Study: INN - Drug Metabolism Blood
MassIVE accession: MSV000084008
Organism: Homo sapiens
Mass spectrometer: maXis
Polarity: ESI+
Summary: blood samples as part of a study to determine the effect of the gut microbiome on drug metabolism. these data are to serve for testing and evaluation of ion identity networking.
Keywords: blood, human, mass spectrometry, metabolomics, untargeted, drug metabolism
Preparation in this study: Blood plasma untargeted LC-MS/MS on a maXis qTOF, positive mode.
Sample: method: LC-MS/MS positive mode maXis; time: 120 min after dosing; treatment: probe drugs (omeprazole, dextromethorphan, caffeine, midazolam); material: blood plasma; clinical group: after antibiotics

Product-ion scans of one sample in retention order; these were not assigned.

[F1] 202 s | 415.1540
133.1028 9
134.0439 8
142.9165 16
142.9377 100
144.9364 7
155.9910 9
162.1317 8
172.0136 5
174.9886 12
196.1140 12
221.9388 7
300.0876 11
311.0210 9
311.2774 8
311.8695 10
315.0651 8
333.1291 15
339.1472 8
347.0124 10
356.9467 9
369.1624 8
373.1650 9
375.2101 10
386.3009 16
395.3061 8
396.3082 8
413.1327 7
413.2680 8
415.1494 39

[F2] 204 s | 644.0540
181.1247 54
219.1395 53
228.0804 43
229.1981 28
252.8711 25
253.1848 22
273.1140 44
274.8182 46
285.1816 29
302.0460 45
313.2084 26
320.9064 33
340.7913 52
370.9576 21
385.0626 38
413.2983 100
414.3209 24
416.3228 37
432.3206 37
446.0896 30
446.1682 29
467.3071 29
478.7387 31
488.2670 33
522.8405 22
526.8476 28
556.9103 28
580.9999 42
583.0334 25
588.8660 28
589.3369 46
596.0872 35
603.0311 24
629.2962 37
640.3859 45
642.2228 22

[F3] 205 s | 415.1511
82.9479 5
130.0747 4
142.9375 100
145.0909 3
160.9542 7
161.1344 5
162.1367 5
191.1295 6
202.1684 3
215.1754 6
234.8900 5
244.0862 3
244.1824 3
252.1626 4
255.2090 6
276.2379 4
311.2068 3
331.0443 3
341.6668 5
352.9119 5
354.1807 5
355.0430 4
355.1743 3
357.2894 4
371.9977 3
374.9877 3
384.4254 4
385.1743 6
413.0163 3
413.2177 5
413.3923 4
415.1538 19

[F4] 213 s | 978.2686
176.0166 6
275.1251 9
295.0805 10
302.8224 11
357.2539 9
376.9400 5
467.0343 9
471.2037 9
474.8590 9
500.8301 8
610.8445 7
612.9813 7
636.4260 11
643.9519 9
644.0099 100
668.0078 8
708.8633 6
715.6362 6
720.6945 13
739.9299 7
778.6257 14
782.7883 8
801.2784 11
815.1528 17
851.9603 6
860.7000 9
860.7393 12
873.7712 11
877.8483 9
880.1564 8
881.3454 6
901.9347 7
928.1030 7
936.8520 7
959.3030 9
975.4955 8

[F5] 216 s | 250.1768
191.1032 4
192.1715 5
210.0184 5
225.9855 5
246.0705 5
250.1794 100

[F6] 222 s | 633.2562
83.0202 5
165.0933 7
189.1625 4
190.0877 5
215.1128 4
234.0934 5
238.1120 4
269.1317 8
286.1387 5
294.2412 4
294.2831 4
299.0698 5
299.1378 31
300.1405 16
301.1249 6
305.1383 5
307.1237 5
317.1091 4
326.1468 6
334.8817 4
369.1479 4
397.2251 6
427.1549 4
429.1724 5
430.1609 4
455.9720 5
486.3802 6
494.7789 4
515.2186 7
517.3901 5
517.6795 7
519.0388 4
545.5785 5
565.2697 4
608.2689 7
633.2547 100

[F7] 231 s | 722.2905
132.0086 8
143.0559 5
187.1191 5
193.2008 6
273.1278 6
275.1215 4
287.1443 4
299.1379 100
300.1389 12
305.1039 4
340.1567 5
348.8942 5
372.1370 7
398.8319 4
406.1498 31
418.1471 41
419.1482 26
425.1595 5
429.8651 5
449.3402 5
512.1962 5
528.2466 5
529.7476 4
538.8760 7
565.2130 4
597.1914 4
613.7863 4
631.2062 5
634.0989 4
652.3932 4
671.6647 4
704.2698 14
705.2849 7
706.2946 8
720.0502 4
722.2963 11

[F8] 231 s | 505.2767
107.9659 3
133.1006 3
217.0297 5
290.1057 3
311.2375 5
318.6756 3
329.1638 3
329.2468 100
330.2466 22
331.2496 6
332.2550 3
363.0717 2
373.7687 3
378.2853 2
381.2138 3
391.4590 3
437.0274 2
439.9632 3
444.2675 2
467.0389 3
467.3322 4
470.3369 3
481.2135 2
484.1604 3
488.2763 3
489.2655 3
499.2819 3
505.2808 96

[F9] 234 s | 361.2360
139.0347 21
184.0976 5
220.1255 7
255.1198 7
264.9272 5
272.1211 6
287.1370 3
299.1383 4
305.1302 7
317.1139 7
321.9013 4
329.2457 5
359.1943 5
359.2236 3
361.2357 100

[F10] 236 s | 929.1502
143.0538 4
244.1052 5
278.9786 4
308.1272 100
309.1424 6
326.1037 5
326.1352 18
327.1342 5
357.2109 4
385.8828 5
421.1432 4
474.8191 3
517.1902 4
527.7790 5
562.9543 3
622.6483 4
638.1658 3
643.9095 5
643.9537 4
644.0132 53
644.4648 4
645.0031 4
671.0031 4
671.2015 5
678.7257 4
691.6736 3
701.0480 3
722.9542 3
782.9225 4
805.0563 3
813.6700 4
827.6435 5
866.9667 4
878.9525 4
884.9031 3
919.5668 4

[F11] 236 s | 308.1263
167.9871 9
171.0070 14
190.8456 7
192.9173 10
222.1567 9
223.1309 12
274.0860 7
306.2185 8
308.1291 100

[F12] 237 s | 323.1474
176.1537 11
180.1105 10
220.2008 11
245.1890 8
257.1025 9
262.9248 10
278.8907 8
283.0119 9
293.1408 7
321.2068 9
321.2263 10
323.1490 100

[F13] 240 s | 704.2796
253.0814 3
287.1469 7
299.1046 4
299.1318 14
301.0744 3
317.1447 3
325.1672 5
331.1039 8
339.1492 3
362.2423 4
406.1401 8
416.1946 2
418.1450 16
419.1440 6
420.1344 3
425.1027 2
479.0245 4
498.8144 4
513.2852 3
528.2847 4
560.9737 4
598.9399 6
640.7684 3
644.0103 100
645.0154 15
645.2479 4
645.9962 2
647.8554 3
649.0403 3
649.2407 3
651.8317 4
655.8873 6
678.0367 4
684.1467 3
686.0051 3
701.4423 3

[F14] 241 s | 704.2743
165.9890 4
252.9080 6
255.7876 5
283.1142 7
289.9752 6
299.1337 11
331.1072 4
356.7521 5
396.8402 7
406.1479 5
417.8438 7
418.1488 14
429.2562 5
435.8434 7
441.1130 6
456.0143 6
466.0499 6
473.2584 5
509.2837 6
514.8879 8
521.0400 7
538.9661 6
563.0882 4
589.0136 8
597.7757 4
599.0740 6
643.9197 9
644.0107 100
645.0109 17
645.2940 6
655.2021 4
658.0681 5
661.0748 5
669.0251 5
704.2662 9

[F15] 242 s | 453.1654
83.0231 8
174.9939 7
200.9538 6
248.8499 11
258.8410 7
327.1816 6
333.1398 9
341.1655 8
370.8617 7
374.2846 10
378.1905 6
380.9981 7
412.9315 5
451.2449 10
453.1668 100

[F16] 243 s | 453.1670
125.0235 7
144.0042 10
214.9094 3
276.0954 6
282.9301 6
285.2215 5
311.1270 6
311.2498 5
312.2619 5
328.2003 6
350.1806 4
367.9040 7
368.1799 6
377.0149 8
396.3019 5
402.0906 4
410.8398 5
414.3200 6
437.3329 4
453.1660 100

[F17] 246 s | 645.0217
166.0850 75
219.1342 57
254.9618 51
299.1337 36
300.1699 64
315.0865 46
317.0683 33
354.8830 38
369.8224 39
401.0281 39
428.2679 61
440.7499 36
442.7499 69
447.7004 71
459.6561 49
468.3387 62
469.7725 30
491.6652 30
510.9150 64
512.9629 34
520.6533 100
539.9987 34
543.8038 30
556.2714 36
582.4190 41
583.0009 56
589.2078 44
597.4334 54
641.3684 43
643.2479 34

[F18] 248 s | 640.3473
121.0981 15
134.0629 49
152.0703 12
153.0735 18
170.0839 16
171.0813 21
188.0906 86
193.1557 18
216.0647 16
251.0594 27
283.0210 23
324.0875 29
326.7595 13
337.1934 15
337.2735 100
338.2714 20
361.2848 19
383.1481 15
424.9051 13
460.2880 12
469.1200 13
478.2864 24
479.3083 15
510.0514 17
537.0547 14
538.3003 29
556.3074 43
567.6762 15
568.2733 25
582.8602 17
587.3096 18
604.3292 49
622.3406 62
623.3419 27
624.3444 24
640.3487 33

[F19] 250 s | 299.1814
91.0522 10
96.0886 11
196.1029 4
211.1013 9
234.1100 7
253.1750 13
258.1268 6
271.1472 7
281.1606 13
282.2741 6
283.2705 8
299.1841 100

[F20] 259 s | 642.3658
143.9329 21
192.9562 18
206.1023 24
216.0741 18
244.9844 22
275.2975 18
294.0751 22
305.2417 18
324.9904 22
332.8450 28
339.2884 100
364.2945 19
368.2241 17
388.3859 24
437.3132 21
449.1426 21
455.1397 21
456.0410 13
461.1976 14
485.8152 17
487.8459 13
495.4107 23
498.7401 13
508.7203 17
512.6766 17
523.3212 21
556.6655 15
558.2067 28
561.8203 22
587.2653 21
606.3470 44
607.3553 15
616.0620 17
624.3649 24
640.2896 19
642.3566 33

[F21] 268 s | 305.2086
91.0546 6
103.0523 9
107.0902 10
128.9541 5
145.1017 5
172.0598 7
209.1866 7
221.8788 5
244.9048 6
289.2168 6
297.9071 5
303.2273 4
305.2102 100

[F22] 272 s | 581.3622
214.9364 8
238.1851 10
275.1240 10
288.8354 11
306.9224 11
384.7220 7
415.2665 10
472.7763 8
489.1392 8
490.1070 6
502.5728 14
512.2344 8
520.3438 11
521.3141 7
541.2103 11
558.0253 7
578.3727 9
579.1705 5
579.2368 5
581.3650 100

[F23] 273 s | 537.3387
95.0858 6
109.0670 6
137.0585 3
164.0729 4
169.1568 5
235.1633 5
249.1818 6
272.9076 5
282.2790 3
301.0023 5
313.0888 5
343.1914 4
384.9224 4
387.2726 4
417.2912 3
419.1452 4
433.7381 5
445.2980 3
447.9136 4
454.8453 5
459.3370 4
461.0651 4
461.1964 7
468.4244 4
472.8058 4
474.1965 4
475.2570 4
477.3505 4
499.0986 4
499.1678 4
509.1153 4
517.3890 5
519.7813 5
521.1965 3
535.2724 5
537.3413 100

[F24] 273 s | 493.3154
98.9832 8
135.0795 9
182.1638 8
219.0647 8
222.9150 8
229.0477 6
251.1264 8
275.1976 7
280.9377 10
297.8357 8
310.8470 6
329.7161 9
332.8651 10
334.8695 6
347.1829 9
353.1697 8
377.2616 5
408.0585 8
415.2537 9
417.1555 6
417.1870 4
420.7180 6
430.3370 8
432.2048 7
451.2302 6
459.8012 4
463.2563 6
467.2806 9
476.3820 8
491.3125 17
491.3713 7
493.3119 100

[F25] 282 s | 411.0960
148.0049 9
151.0732 8
154.0054 6
155.0131 7
232.8908 3
233.1367 7
276.8884 9
276.9646 5
310.8790 5
312.7928 5
331.3179 7
333.2060 6
335.1622 5
349.1077 6
385.1237 5
387.1193 5
411.0934 100

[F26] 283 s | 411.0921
121.1027 6
123.1181 8
148.0056 8
153.0907 6
188.0812 4
208.8907 4
243.2053 3
247.9071 6
252.8200 3
300.0917 4
345.2328 5
353.2842 5
357.0635 4
369.1995 4
371.1465 3
373.3243 4
386.0394 3
393.2584 6
401.8071 6
405.4167 3
409.1951 6
409.2832 4
409.3210 5
409.3601 5
411.0913 100

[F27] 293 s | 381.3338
149.0315 9
328.9978 6
337.2047 11
343.2203 16
345.2384 6
363.3255 9
379.3199 6
381.3295 100

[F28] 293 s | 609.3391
80.9390 2
196.8651 2
271.1978 2
280.9763 3
291.2192 3
297.2361 2
299.1912 3
325.1717 6
325.2628 2
345.2435 3
353.2114 3
363.0442 3
367.2331 4
371.3325 3
403.9417 2
424.2166 2
429.7064 3
433.1232 3
445.1911 3
464.3595 2
473.1088 2
480.2735 2
487.8223 2
491.0824 2
529.3128 3
545.4614 3
548.1453 3
550.3433 3
570.2941 3
571.3030 2
571.4238 2
572.9083 2
578.3475 2
585.3767 2
593.5244 3
609.3418 100

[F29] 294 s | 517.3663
99.0808 9
179.1479 17
221.1536 11
222.1107 12
225.1177 9
279.2259 7
286.8749 14
313.1168 9
313.2135 12
346.2396 7
349.2970 8
371.7845 8
375.3637 10
379.2724 6
387.2432 7
398.1596 7
408.9936 7
413.3142 8
421.2621 10
421.3497 6
433.2353 10
446.1012 6
448.2788 7
457.2263 10
459.4048 15
461.3289 6
461.4028 9
473.2629 6
475.7219 11
477.1689 7
483.2433 6
499.3666 8
501.3787 8
504.3426 16
514.3404 7
517.3662 100

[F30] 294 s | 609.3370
83.0650 6
150.1380 5
163.0775 7
165.0474 5
245.2271 6
277.2153 6
284.1047 6
286.8875 5
309.1043 7
311.1408 6
311.2495 5
327.1559 4
335.1357 4
339.1905 6
343.2275 9
356.2680 8
371.1458 4
373.8110 6
445.2901 7
473.1196 5
476.3742 6
478.0027 4
487.3553 5
488.1696 6
507.1828 4
509.1584 6
509.3979 5
514.1921 7
528.0185 4
535.2396 9
549.4437 5
576.3286 4
593.5897 5
606.3871 5
607.8282 5
609.3403 100
